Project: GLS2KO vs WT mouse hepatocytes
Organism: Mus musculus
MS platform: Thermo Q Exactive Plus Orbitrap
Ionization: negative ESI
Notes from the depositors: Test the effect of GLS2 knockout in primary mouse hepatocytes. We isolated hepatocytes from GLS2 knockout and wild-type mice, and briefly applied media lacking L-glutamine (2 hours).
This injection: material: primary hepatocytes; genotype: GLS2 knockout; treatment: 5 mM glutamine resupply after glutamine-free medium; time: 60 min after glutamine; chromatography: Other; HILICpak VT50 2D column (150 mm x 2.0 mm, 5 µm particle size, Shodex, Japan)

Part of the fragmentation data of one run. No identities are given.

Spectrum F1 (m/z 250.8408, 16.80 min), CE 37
100.9464 100; 71.1960 15; 71.2000 13; 250.8411 11; 218.6467 7; 171.3861 7; 170.3624 6; 83.5068 6; 59.7640 6; 91.6324 6

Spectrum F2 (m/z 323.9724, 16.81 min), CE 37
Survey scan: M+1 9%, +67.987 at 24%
126.9052 100; 251.9504 8; 50.8889 5; 112.8025 5; 156.8558 4; 56.1297 4

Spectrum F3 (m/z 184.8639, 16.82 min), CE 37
126.9051 100; 184.8638 44; 72.1375 6; 68.2012 3; 74.8965 3

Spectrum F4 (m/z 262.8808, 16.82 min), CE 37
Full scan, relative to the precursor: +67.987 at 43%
126.9053 100; 54.1526 12; 194.8931 11; 66.2422 11; 105.5660 10; 179.9389 10; 241.3799 10; 129.8160 9; 93.5910 9

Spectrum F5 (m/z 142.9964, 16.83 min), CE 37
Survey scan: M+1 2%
75.0089 100; 128.2069 7; 73.4095 6; 132.7364 6; 73.4059 6; 107.4714 6; 77.3169 6; 52.2967 5

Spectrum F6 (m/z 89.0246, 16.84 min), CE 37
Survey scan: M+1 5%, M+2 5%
89.0250 100; 82.0144 70

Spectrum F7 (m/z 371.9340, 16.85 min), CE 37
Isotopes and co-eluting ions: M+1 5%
126.9052 100

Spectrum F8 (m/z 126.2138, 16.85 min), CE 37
71.2328 100; 126.2129 68; 56.0792 24; 84.1696 24; 107.3264 23; 80.9377 22; 58.0441 20; 63.7210 20

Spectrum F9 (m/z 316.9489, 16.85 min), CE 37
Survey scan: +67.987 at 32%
112.9859 100; 126.9050 14; 102.3186 7; 166.5412 7; 76.5114 7; 69.7336 6; 101.2646 6; 51.6262 6; 101.3581 6

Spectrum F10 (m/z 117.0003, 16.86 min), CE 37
73.0297 100; 71.1173 73; 71.1131 34; 76.2379 15; 56.7729 15

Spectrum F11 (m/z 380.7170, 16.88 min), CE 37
126.9052 100; 380.7151 10

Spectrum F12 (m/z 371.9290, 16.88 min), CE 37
126.9052 100

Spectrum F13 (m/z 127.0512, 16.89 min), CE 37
126.9052 100

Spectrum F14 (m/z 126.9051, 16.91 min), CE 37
126.9053 100

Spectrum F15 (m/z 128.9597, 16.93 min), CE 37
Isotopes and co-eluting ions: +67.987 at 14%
78.7157 100; 92.4456 98; 50.6777 94; 81.0724 93; 63.2173 91; 57.8840 89; 109.9851 85

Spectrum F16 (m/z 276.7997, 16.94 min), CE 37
126.9052 100; 276.7999 80

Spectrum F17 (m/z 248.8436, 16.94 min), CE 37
98.9493 100; 248.8437 20; 112.9860 14; 126.9053 9

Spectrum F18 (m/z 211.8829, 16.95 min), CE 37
126.9054 100; 211.8835 11

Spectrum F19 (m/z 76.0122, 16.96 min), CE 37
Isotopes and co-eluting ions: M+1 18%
76.0124 100; 60.2880 9

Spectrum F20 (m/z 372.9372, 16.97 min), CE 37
126.9053 100; 222.3043 6; 72.3962 6; 108.2719 5; 345.8229 4; 144.2118 4; 72.0684 4

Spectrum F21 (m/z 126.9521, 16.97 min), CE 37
126.9053 100; 127.0484 1

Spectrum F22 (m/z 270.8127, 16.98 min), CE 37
126.9051 100; 71.0352 8; 71.0393 6; 83.7920 2; 77.6643 2; 51.3247 2; 182.6178 2; 54.8601 2

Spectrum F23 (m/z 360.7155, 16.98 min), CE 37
126.9053 100; 360.7164 83; 91.0094 12; 107.0102 10

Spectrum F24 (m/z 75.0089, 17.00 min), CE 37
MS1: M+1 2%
75.0089 100; 72.9932 7

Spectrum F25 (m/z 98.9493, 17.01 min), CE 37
98.9492 100; 82.9543 4

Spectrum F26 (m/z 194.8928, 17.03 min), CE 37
126.9053 100; 194.8931 3

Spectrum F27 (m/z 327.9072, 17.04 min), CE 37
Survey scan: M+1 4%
126.9053 100

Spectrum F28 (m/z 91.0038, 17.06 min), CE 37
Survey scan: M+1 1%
72.2667 100; 55.3260 55; 63.8618 49; 79.1786 47; 71.0245 43; 52.5399 41

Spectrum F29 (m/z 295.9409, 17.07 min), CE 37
126.9053 100; 146.0461 4; 72.0658 3

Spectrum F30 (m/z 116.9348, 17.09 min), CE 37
116.9348 100; 73.0296 35; 72.3958 10; 95.3906 6; 80.2110 6

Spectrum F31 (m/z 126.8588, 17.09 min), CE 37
126.9053 100; 127.0494 1

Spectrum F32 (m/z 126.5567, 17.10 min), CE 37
126.9053 100; 127.0516 1

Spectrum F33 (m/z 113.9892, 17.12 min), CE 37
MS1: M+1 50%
72.8011 100; 50.2582 74; 63.5365 65

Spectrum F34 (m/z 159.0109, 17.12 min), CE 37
159.0109 100; 101.0054 48; 153.0641 12

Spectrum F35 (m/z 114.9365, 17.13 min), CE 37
114.9364 100; 71.2439 12; 97.3840 4; 50.2101 3; 81.3980 3

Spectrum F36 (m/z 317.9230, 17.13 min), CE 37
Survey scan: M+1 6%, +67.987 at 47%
126.9052 100

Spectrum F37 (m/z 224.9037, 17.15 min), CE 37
126.9053 100; 71.0440 31; 97.3836 5; 93.3331 4; 53.8836 4

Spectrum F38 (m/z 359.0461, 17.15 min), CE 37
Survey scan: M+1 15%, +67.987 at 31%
359.0462 100; 168.0281 79; 100.0408 21; 63.8841 3; 322.0355 3; 63.8997 3; 50.0559 3; 275.2576 2

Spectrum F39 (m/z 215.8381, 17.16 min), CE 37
215.8382 100; 126.9053 55; 72.5989 3; 52.3007 2; 101.5269 2; 154.8485 2; 118.6769 2

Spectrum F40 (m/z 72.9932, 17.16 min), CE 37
72.9933 100; 50.6374 22

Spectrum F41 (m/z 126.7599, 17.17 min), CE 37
126.9053 100

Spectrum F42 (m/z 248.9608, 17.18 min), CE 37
98.9492 100; 126.9053 11; 112.9860 6

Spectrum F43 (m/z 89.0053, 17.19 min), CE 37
72.3799 100; 59.0243 72; 80.9789 70; 59.8842 68; 86.3560 64

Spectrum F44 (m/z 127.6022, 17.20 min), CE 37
50.8835 100

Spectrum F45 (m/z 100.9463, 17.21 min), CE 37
100.9463 100; 84.9514 4

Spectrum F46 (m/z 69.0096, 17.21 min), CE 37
69.0097 100; 61.0363 48; 61.3688 42

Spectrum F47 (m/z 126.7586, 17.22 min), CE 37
126.9053 100

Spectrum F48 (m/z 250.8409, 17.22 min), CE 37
100.9464 100; 250.8411 17; 126.9055 16; 156.0175 3

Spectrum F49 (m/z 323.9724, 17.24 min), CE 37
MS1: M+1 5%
126.9053 100; 251.9509 23; 268.0497 6; 79.8718 6; 309.3866 5; 301.0333 5; 84.0959 5; 138.0802 5; 82.0828 5

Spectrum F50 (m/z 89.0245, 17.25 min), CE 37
72.1237 100; 89.0248 93; 72.1204 60; 64.7607 52; 50.6211 50; 67.6379 50; 65.1939 50; 58.0628 48; 67.0932 43

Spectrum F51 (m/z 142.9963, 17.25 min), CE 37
75.0090 100; 72.6161 22; 87.1733 18; 84.8008 17; 58.6974 16; 64.0645 15; 67.8910 15; 89.4430 15

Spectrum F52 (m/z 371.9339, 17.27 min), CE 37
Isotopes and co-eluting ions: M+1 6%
126.9054 100; 236.0163 3

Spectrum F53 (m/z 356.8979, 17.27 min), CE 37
126.9054 100; 72.4105 8; 312.3168 5; 84.3610 5; 60.2804 5; 91.1303 5; 51.8638 4; 80.1993 4; 64.6130 4

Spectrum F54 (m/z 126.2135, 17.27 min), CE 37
126.2135 100; 69.4227 22; 78.7479 20; 64.5058 19; 68.7034 18

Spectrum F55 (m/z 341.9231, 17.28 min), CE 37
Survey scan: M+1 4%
126.9053 100; 72.6007 5; 100.5433 3; 182.7325 3; 83.5804 3; 103.7865 3; 115.2217 3; 93.3825 3; 72.5970 3; 70.5881 3

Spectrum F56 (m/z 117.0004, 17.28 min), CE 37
73.0297 100

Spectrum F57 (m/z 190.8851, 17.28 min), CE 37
190.8851 100; 174.8904 27; 76.0633 4; 83.0938 4

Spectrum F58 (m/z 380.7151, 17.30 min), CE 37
126.9053 100; 380.7157 14

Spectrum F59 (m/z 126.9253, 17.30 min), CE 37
126.9053 100; 127.0493 1

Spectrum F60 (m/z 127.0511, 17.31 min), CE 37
126.9053 100

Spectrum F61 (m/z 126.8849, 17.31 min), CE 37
126.9053 100; 127.0489 1

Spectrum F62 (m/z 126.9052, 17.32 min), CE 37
126.9053 100

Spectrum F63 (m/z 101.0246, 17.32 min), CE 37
84.9514 100; 70.6629 26

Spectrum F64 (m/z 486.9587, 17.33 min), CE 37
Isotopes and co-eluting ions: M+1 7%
126.9053 100; 359.0450 50; 168.0286 17; 295.9406 9; 222.2359 4; 126.0232 4; 101.9220 4; 200.1778 4

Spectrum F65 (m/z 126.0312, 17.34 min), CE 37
72.1404 100; 126.0316 88; 100.9992 60

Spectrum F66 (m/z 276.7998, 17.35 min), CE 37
126.9052 100; 276.8000 75

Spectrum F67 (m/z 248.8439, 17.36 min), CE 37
98.9493 100; 248.8437 12; 126.9052 11; 112.9862 6

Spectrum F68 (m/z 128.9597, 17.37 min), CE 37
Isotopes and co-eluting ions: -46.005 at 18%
74.5943 100; 54.5542 92; 78.9485 90; 61.5462 88; 55.0231 85; 55.4639 83; 67.3167 73

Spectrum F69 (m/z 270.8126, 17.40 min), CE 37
126.9053 100

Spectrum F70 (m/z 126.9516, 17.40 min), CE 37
126.9053 100; 127.0491 1

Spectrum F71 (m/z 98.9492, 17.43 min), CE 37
98.9492 100; 82.9543 5

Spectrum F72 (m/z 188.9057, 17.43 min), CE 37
73.0023 100; 148.8740 96; 55.3289 79

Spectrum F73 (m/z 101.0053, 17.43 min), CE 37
84.9514 100; 101.0056 18

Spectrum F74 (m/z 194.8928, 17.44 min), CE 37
126.9053 100; 194.8938 4

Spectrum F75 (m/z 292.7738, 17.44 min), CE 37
126.9053 100; 292.7740 35; 71.0992 10; 125.0764 2

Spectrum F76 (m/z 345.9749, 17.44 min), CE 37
100.9462 100; 51.4693 21; 83.0018 20; 65.7622 18; 118.6571 18; 55.5003 18; 54.7104 17; 101.9519 17; 60.3862 16

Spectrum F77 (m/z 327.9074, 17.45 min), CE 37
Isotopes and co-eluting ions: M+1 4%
126.9054 100

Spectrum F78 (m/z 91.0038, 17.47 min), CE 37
74.0304 100; 60.9454 94; 54.0847 93; 89.0689 88; 73.9005 88; 60.9639 83; 63.0061 81; 56.0837 75

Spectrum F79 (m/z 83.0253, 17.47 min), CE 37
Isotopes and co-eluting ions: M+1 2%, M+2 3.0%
83.0252 100; 51.7327 5; 79.8226 5; 80.5067 5

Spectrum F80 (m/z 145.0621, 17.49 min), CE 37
141.6774 100; 59.0138 100; 135.1738 93; 78.2650 83; 58.2343 78

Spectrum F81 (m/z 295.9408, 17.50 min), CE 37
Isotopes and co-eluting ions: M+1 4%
126.9054 100; 146.0461 6; 295.9410 4

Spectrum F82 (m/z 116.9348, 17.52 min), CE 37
116.9349 100; 73.0296 46; 64.7736 6; 50.3894 6; 62.1653 6; 82.9370 6; 90.8564 5

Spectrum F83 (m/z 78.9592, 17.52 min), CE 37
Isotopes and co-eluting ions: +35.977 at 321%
78.9592 100; 77.1759 2; 64.5481 2; 73.9734 2; 58.5221 2

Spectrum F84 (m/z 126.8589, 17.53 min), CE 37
126.9051 100

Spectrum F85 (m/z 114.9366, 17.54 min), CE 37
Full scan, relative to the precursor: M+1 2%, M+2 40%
114.9365 100; 72.8006 3; 77.5327 3; 61.0652 3

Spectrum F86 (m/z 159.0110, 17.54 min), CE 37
159.0106 100; 101.0052 63; 72.0776 8; 72.0743 8; 92.0418 7; 78.9632 6

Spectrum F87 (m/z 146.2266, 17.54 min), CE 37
102.0562 100; 128.0355 40

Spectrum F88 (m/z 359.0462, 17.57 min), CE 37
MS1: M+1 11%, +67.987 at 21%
359.0466 100; 168.0283 92; 100.0407 21; 71.9722 4; 140.0331 3; 350.1957 2; 191.2166 2; 222.1105 2

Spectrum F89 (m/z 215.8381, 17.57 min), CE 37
215.8383 100; 126.9053 56; 72.0524 10; 164.5531 2; 50.2425 2; 132.7044 2; 73.4767 2; 76.5253 2

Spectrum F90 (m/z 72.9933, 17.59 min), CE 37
72.9932 100; 50.7996 79

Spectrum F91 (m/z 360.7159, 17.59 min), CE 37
360.7157 100; 126.9056 65; 340.0442 11; 338.1109 10; 351.3532 10; 167.9361 10

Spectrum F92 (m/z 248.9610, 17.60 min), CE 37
98.9492 100; 126.9053 7; 112.9862 6

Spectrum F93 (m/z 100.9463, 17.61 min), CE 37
100.9463 100; 84.9513 4

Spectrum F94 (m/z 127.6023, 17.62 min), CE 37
51.2968 100; 59.2336 96

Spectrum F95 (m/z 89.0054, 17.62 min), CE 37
74.1075 100

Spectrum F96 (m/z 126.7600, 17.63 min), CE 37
126.9052 100

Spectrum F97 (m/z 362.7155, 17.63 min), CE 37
362.7153 100; 126.9053 67; 97.9148 12; 118.0445 11; 237.0024 10; 135.1293 10; 54.0340 10; 97.0365 9

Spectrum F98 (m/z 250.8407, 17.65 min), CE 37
100.9463 100; 250.8414 15; 126.9056 12; 148.8353 3

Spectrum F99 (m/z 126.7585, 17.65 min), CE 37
126.9054 100; 127.0515 1

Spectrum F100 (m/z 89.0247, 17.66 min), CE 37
89.0248 100; 73.4936 66; 73.5701 63; 58.5750 56; 55.5142 52

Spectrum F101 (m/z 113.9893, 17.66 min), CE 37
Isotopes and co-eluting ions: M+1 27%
51.2781 100; 74.5677 88; 73.9937 82; 82.9771 80; 72.6016 78

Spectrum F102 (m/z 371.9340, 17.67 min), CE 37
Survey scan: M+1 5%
126.9053 100; 236.0163 2

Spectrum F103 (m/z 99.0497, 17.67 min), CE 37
82.9543 100

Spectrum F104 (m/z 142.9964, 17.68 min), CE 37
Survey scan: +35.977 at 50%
75.0088 100; 82.8249 20; 58.4226 18; 79.6599 16; 114.7848 15; 112.9861 15; 71.6777 15; 77.2742 14; 96.4529 13

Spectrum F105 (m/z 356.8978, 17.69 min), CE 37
126.9052 100; 72.4162 6; 166.5392 4; 236.0187 4; 284.5341 4; 185.7884 4; 217.3173 4; 90.4753 4; 86.4031 4

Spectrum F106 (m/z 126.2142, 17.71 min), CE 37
126.2154 100; 98.7739 21; 66.3748 20; 65.2008 18

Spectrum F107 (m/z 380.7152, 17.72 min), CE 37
126.9054 100; 380.7155 13

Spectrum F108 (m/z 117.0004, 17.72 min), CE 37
73.0296 100; 84.9100 16; 115.0750 16

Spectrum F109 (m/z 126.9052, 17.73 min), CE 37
126.9052 100

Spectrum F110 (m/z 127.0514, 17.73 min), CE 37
126.9053 100; 127.0488 1

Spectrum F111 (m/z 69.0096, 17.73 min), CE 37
61.0193 100; 53.6425 89; 58.9562 88; 58.7686 87; 56.3810 83; 54.7995 82; 59.8252 82; 62.2811 79; 62.3593 78; 52.2317 78

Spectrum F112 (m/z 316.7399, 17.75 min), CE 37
316.7402 100; 126.9054 35; 112.9861 30; 71.8799 15; 133.0418 4; 79.9865 4

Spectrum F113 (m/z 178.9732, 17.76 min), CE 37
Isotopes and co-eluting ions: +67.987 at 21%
78.9593 100; 110.9855 70; 124.5118 5; 98.9588 5; 56.1145 5; 65.6133 5

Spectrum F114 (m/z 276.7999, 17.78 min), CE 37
126.9054 100; 276.8001 91

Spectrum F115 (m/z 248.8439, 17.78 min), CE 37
98.9494 100; 248.8440 16; 126.9054 11; 112.9858 9

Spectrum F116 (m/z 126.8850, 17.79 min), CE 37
126.9053 100; 127.0483 1

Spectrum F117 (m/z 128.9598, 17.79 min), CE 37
50.5055 100; 96.8666 92; 64.5825 89; 64.1149 85

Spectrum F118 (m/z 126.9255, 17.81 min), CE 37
126.9053 100; 127.0488 1
